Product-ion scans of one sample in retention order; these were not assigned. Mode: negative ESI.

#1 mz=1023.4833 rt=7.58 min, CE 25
112.9854 / 37 | 146.9872 / 29 | 162.8793 / 24 | 227.2697 / 28 | 242.0219 / 27 | 281.2493 / 85 | 327.2349 / 43 | 364.8956 / 32 | 498.4768 / 26 | 698.5153 / 29 | 765.8677 / 33 | 819.5191 / 100 | 820.1049 / 35

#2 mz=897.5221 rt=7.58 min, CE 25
84.9364 / 10 | 107.1294 / 8 | 112.9849 / 100 | 145.0379 / 8 | 180.9734 / 11 | 301.9492 / 16 | 634.4616 / 9

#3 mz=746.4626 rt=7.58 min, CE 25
112.9851 / 90 | 198.9885 / 21 | 225.1861 / 66 | 227.2020 / 77 | 245.1579 / 28 | 251.2025 / 100 | 253.2174 / 85 | 281.2501 / 35 | 500.9024 / 27 | 566.8073 / 24 | 573.6024 / 26 | 613.8885 / 23 | 686.4814 / 80

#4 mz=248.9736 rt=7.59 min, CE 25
112.9849 / 70 | 180.9125 / 6 | 248.9740 / 100

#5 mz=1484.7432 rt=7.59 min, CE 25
86.8651 / 86 | 88.9594 / 83 | 156.1195 / 85 | 361.1276 / 87 | 362.8596 / 75 | 419.8520 / 100 | 463.8409 / 94 | 548.8645 / 74 | 1346.5516 / 95 | 1372.2581 / 85 | 1377.4839 / 99 | 1392.7280 / 96

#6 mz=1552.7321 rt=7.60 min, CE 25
75.9164 / 78 | 80.6932 / 90 | 88.0797 / 84 | 101.2645 / 78 | 150.1882 / 92 | 213.5551 / 85 | 229.2786 / 85 | 290.0909 / 100 | 668.4012 / 99

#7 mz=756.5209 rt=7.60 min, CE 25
115.9557 / 11 | 125.9794 / 12 | 279.2350 / 19 | 281.2506 / 15 | 303.2339 / 100 | 410.2683 / 19 | 696.5049 / 31 | 710.1031 / 15

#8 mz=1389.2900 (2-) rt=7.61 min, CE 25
76.4625 / 11 | 77.4764 / 11 | 87.0078 / 44 | 136.1081 / 13 | 168.7400 / 14 | 207.3069 / 12 | 212.2002 / 12 | 277.7659 / 13 | 280.9998 / 13 | 290.0889 / 76 | 301.9028 / 28 | 1063.7054 / 15 | 1354.7793 / 100 | 1355.7999 / 73 | 2052.6965 / 14 | 2106.9106 / 19

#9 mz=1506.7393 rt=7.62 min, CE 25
75.0056 / 44 | 85.8447 / 42 | 87.0890 / 40 | 111.4493 / 38 | 176.2923 / 45 | 290.0920 / 62 | 301.9476 / 100 | 359.7761 / 47 | 571.1091 / 52 | 863.6191 / 54

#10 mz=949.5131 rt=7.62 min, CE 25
180.9213 / 19 | 236.9471 / 15 | 281.2507 / 21 | 310.9842 / 26 | 328.9977 / 100 | 881.5143 / 65

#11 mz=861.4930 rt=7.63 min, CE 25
168.0050 / 17 | 255.2337 / 96 | 283.2454 / 27 | 327.2379 / 38 | 739.8077 / 19 | 793.5103 / 100

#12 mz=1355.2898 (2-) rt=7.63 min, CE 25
83.0129 / 3 | 87.0079 / 43 | 89.0236 / 7 | 100.0396 / 7 | 101.0237 / 10 | 113.0237 / 7 | 119.0343 / 5 | 126.0554 / 5 | 142.0504 / 8 | 143.0347 / 5 | 170.0454 / 4 | 202.0723 / 4 | 290.0892 / 100 | 291.0923 / 9 | 536.5057 / 4 | 860.6134 / 6 | 1063.6943 / 13 | 1064.6957 / 10

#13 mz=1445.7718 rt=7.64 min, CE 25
87.0077 / 92 | 312.0699 / 100 | 419.9524 / 82 | 464.1296 / 78 | 464.9911 / 91 | 563.9990 / 74 | 709.2330 / 75

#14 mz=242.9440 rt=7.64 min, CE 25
146.9608 / 27 | 174.9560 / 100

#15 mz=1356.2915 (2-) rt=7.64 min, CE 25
83.0131 / 5 | 87.0079 / 54 | 89.0236 / 8 | 100.0396 / 8 | 101.0237 / 12 | 113.0238 / 8 | 119.0344 / 7 | 126.0557 / 5 | 142.0504 / 8 | 143.0343 / 6 | 202.0725 / 5 | 262.0940 / 5 | 290.0893 / 100 | 291.0923 / 27 | 292.0942 / 5 | 861.6176 / 5 | 1064.6985 / 14 | 1065.7013 / 10

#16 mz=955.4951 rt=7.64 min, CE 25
102.9552 / 8 | 112.9850 / 9 | 281.2500 / 100 | 283.2432 / 9 | 301.9047 / 17 | 327.2346 / 33 | 358.7414 / 9 | 420.0705 / 9 | 648.7615 / 8 | 671.0099 / 8 | 765.8946 / 9 | 819.5204 / 75 | 897.4877 / 9

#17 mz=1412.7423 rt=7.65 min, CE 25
87.0080 / 70 | 146.0824 / 30 | 290.0900 / 100 | 301.9004 / 81 | 392.4746 / 27 | 1282.1663 / 26 | 1322.3748 / 30 | 1354.7880 / 47

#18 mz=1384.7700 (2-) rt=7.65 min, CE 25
114.7934 / 55 | 114.9282 / 44 | 118.3931 / 51 | 153.2660 / 44 | 290.0916 / 72 | 301.6909 / 49 | 301.9485 / 100 | 672.8450 / 46 | 1561.2932 / 51 | 2374.1475 / 60

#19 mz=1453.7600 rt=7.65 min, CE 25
90.9829 / 58 | 226.2549 / 74 | 279.0969 / 63 | 287.9298 / 67 | 290.0865 / 60 | 301.8969 / 100 | 399.6598 / 68 | 440.6597 / 63

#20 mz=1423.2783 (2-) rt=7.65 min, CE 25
87.0079 / 24 | 89.0235 / 6 | 100.0399 / 4 | 101.0239 / 7 | 113.0238 / 7 | 126.0560 / 4 | 143.0343 / 4 | 290.0893 / 53 | 291.0923 / 5 | 312.0717 / 21 | 860.6155 / 6 | 861.6143 / 4 | 1063.6958 / 14 | 1064.7012 / 12 | 1354.7920 / 44 | 1355.7932 / 100 | 1376.7781 / 6 | 1377.7808 / 28

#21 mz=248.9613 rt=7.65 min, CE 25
112.9849 / 100 | 180.9119 / 7 | 180.9727 / 3

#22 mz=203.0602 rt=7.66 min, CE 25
114.9380 / 9 | 118.9656 / 10 | 156.9993 / 8 | 158.9976 / 7 | 161.0129 / 100 | 201.0444 / 4 | 203.0606 / 26

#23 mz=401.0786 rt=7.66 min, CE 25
78.9663 / 16 | 109.8982 / 14 | 112.9849 / 56 | 180.9731 / 22 | 313.1012 / 31 | 331.1097 / 100 | 357.0914 / 70

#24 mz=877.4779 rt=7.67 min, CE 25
91.0968 / 19 | 92.9586 / 19 | 154.9441 / 23 | 169.8494 / 20 | 281.2501 / 100 | 327.2358 / 43 | 819.5208 / 83

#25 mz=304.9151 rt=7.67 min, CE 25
146.9607 / 16 | 174.9559 / 100 | 304.9155 / 4

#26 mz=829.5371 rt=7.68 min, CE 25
112.9850 / 100 | 209.9514 / 8 | 269.2344 / 10 | 701.5261 / 19 | 703.0905 / 8

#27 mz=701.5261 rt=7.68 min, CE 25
78.9582 / 30 | 168.0429 / 92 | 253.2193 / 3 | 361.4432 / 3 | 371.6566 / 3 | 701.5266 / 100

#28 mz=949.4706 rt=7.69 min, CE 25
78.9584 / 12 | 137.9867 / 9 | 174.8823 / 10 | 214.2627 / 10 | 217.0530 / 12 | 254.9608 / 13 | 260.0135 / 11 | 281.2480 / 30 | 310.9854 / 16 | 328.9969 / 100 | 356.6986 / 9 | 575.2290 / 12 | 593.2397 / 24 | 804.3493 / 10 | 881.5161 / 29

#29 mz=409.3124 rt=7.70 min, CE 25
409.3127 / 100

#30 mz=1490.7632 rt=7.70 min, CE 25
87.0079 / 73 | 143.9861 / 26 | 290.0900 / 100 | 301.9459 / 56 | 1354.7904 / 79

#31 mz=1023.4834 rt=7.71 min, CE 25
112.9848 / 31 | 161.1918 / 15 | 281.2510 / 87 | 327.2328 / 36 | 375.1516 / 20 | 664.5680 / 17 | 819.5224 / 100

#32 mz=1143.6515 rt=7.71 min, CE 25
96.9596 / 2 | 229.0954 / 2 | 294.9261 / 2 | 1143.6505 / 100

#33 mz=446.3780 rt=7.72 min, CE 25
173.1104 / 2 | 174.9559 / 23 | 242.9436 / 8 | 276.2918 / 2 | 446.3785 / 100

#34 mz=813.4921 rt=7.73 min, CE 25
111.1266 / 8 | 119.1002 / 7 | 186.1392 / 8 | 224.9289 / 8 | 253.2185 / 100 | 281.2493 / 93 | 301.9478 / 15 | 586.7491 / 10 | 639.3406 / 9 | 745.5065 / 58

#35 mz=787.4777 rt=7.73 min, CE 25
112.9850 / 100 | 227.2027 / 4 | 253.2185 / 6 | 255.2345 / 4 | 281.2502 / 6 | 659.5176 / 10 | 719.4879 / 9

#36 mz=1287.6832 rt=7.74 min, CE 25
87.0078 / 60 | 110.0417 / 15 | 131.1670 / 14 | 202.9236 / 14 | 290.0890 / 100 | 301.9467 / 40 | 312.0729 / 30 | 356.2795 / 15 | 459.6699 / 21 | 1151.7054 / 53 | 1173.7023 / 21 | 1257.3223 / 21

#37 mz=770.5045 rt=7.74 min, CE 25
152.9425 / 32 | 255.2327 / 39 | 277.2170 / 36 | 279.2347 / 43 | 281.2502 / 100 | 282.2586 / 32 | 380.9269 / 38 | 405.0649 / 36 | 406.7680 / 35 | 502.1628 / 35 | 506.3228 / 76 | 659.5794 / 40 | 674.5132 / 36 | 770.5110 / 52

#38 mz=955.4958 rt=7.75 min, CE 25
112.9852 / 12 | 281.2498 / 76 | 283.2444 / 20 | 327.2357 / 41 | 410.8037 / 9 | 417.2410 / 9 | 528.8319 / 10 | 819.5233 / 100 | 825.9948 / 10

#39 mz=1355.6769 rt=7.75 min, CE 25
87.0079 / 57 | 100.0394 / 9 | 101.0236 / 13 | 113.0240 / 14 | 283.7590 / 10 | 290.0896 / 100 | 291.0942 / 16 | 357.2142 / 9 | 368.0111 / 9 | 516.4751 / 9 | 1084.1396 / 10

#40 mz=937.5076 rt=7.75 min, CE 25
92.9352 / 27 | 301.9019 / 39 | 419.6671 / 27 | 686.2469 / 30 | 869.5196 / 100

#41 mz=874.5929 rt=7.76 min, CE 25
89.0234 / 46 | 91.0136 / 18 | 101.0238 / 42 | 113.0239 / 36 | 113.8942 / 22 | 143.0345 / 21 | 161.0453 / 52 | 179.0559 / 54 | 187.0141 / 18 | 221.0665 / 22 | 271.2282 / 30 | 313.6857 / 19 | 435.1127 / 19 | 532.4734 / 56 | 694.5253 / 45 | 874.5959 / 100

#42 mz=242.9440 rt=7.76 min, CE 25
146.9608 / 26 | 174.9559 / 100

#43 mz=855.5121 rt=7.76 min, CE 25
112.9849 / 100 | 180.9733 / 10 | 659.5172 / 10

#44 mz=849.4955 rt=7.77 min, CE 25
118.9655 / 3 | 146.9608 / 28 | 174.9559 / 100

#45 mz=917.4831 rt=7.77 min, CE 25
146.9608 / 9 | 174.9560 / 100 | 242.9446 / 12

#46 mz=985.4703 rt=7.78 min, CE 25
146.9609 / 9 | 174.9559 / 100 | 242.9441 / 44 | 310.9338 / 4 | 632.0477 / 3 | 782.7621 / 4

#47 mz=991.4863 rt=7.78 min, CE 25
102.8636 / 4 | 112.9849 / 100 | 153.1297 / 4 | 180.9730 / 23 | 198.7951 / 5 | 248.9008 / 4 | 248.9619 / 23 | 268.3336 / 4 | 327.1251 / 4 | 462.1385 / 4

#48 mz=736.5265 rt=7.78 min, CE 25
85.0306 / 20 | 101.8631 / 18 | 254.2199 / 20 | 301.2191 / 44 | 301.9038 / 50 | 302.2231 / 45 | 337.9152 / 20 | 563.5652 / 19 | 659.5128 / 100 | 736.5198 / 25

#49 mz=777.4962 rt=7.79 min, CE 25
75.1060 / 4 | 102.9561 / 100 | 301.9024 / 8 | 386.1185 / 4 | 659.5221 / 16

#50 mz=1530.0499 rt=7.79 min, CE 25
86.2483 / 3 | 103.9446 / 3 | 112.9849 / 100 | 126.9711 / 3 | 160.7772 / 3 | 180.9733 / 10 | 196.5422 / 4 | 301.9509 / 6 | 415.7382 / 3 | 659.5146 / 29 | 1484.2678 / 4

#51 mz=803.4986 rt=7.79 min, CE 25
89.9050 / 11 | 128.9590 / 29 | 168.0432 / 15 | 253.2186 / 22 | 281.2489 / 16 | 521.2307 / 10 | 540.9702 / 10 | 659.5177 / 100 | 671.7368 / 12

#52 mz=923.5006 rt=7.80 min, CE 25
112.9849 / 100 | 180.9731 / 13 | 248.9620 / 6

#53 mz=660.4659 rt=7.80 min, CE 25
78.9582 / 36 | 122.9848 / 5 | 168.0428 / 100 | 169.0465 / 13

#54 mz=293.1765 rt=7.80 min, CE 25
220.1474 / 13 | 221.1549 / 64 | 236.1058 / 100 | 279.7497 / 8 | 293.1783 / 28

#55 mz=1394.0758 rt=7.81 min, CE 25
168.0426 / 6 | 659.5161 / 100

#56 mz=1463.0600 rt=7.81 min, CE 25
112.9849 / 100 | 659.5143 / 18 | 660.5200 / 16

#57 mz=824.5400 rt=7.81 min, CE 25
92.9141 / 18 | 214.9055 / 33 | 227.2016 / 100 | 228.2041 / 83 | 283.2437 / 29 | 284.2506 / 29 | 327.2349 / 65 | 328.2386 / 94 | 329.2424 / 35 | 419.8330 / 19 | 764.5231 / 100

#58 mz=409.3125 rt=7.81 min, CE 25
83.9930 / 5 | 135.9783 / 5 | 289.3432 / 5 | 333.3545 / 5 | 409.3125 / 100

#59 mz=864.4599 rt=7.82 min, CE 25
78.9583 / 15 | 103.9469 / 13 | 267.9685 / 100 | 520.2161 / 17 | 758.4269 / 21 | 804.4382 / 18

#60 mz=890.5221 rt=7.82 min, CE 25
112.9848 / 100 | 127.1162 / 7 | 190.7845 / 6 | 199.8195 / 7 | 204.8894 / 6 | 350.9891 / 8 | 620.1110 / 7 | 639.6893 / 7 | 727.4759 / 7 | 761.5917 / 7

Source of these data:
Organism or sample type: Homo sapiens
MS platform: ABI Sciex 6600 TripleTOF
Genotype: circLARP2 knockout
Material: Cultured cells
Strain: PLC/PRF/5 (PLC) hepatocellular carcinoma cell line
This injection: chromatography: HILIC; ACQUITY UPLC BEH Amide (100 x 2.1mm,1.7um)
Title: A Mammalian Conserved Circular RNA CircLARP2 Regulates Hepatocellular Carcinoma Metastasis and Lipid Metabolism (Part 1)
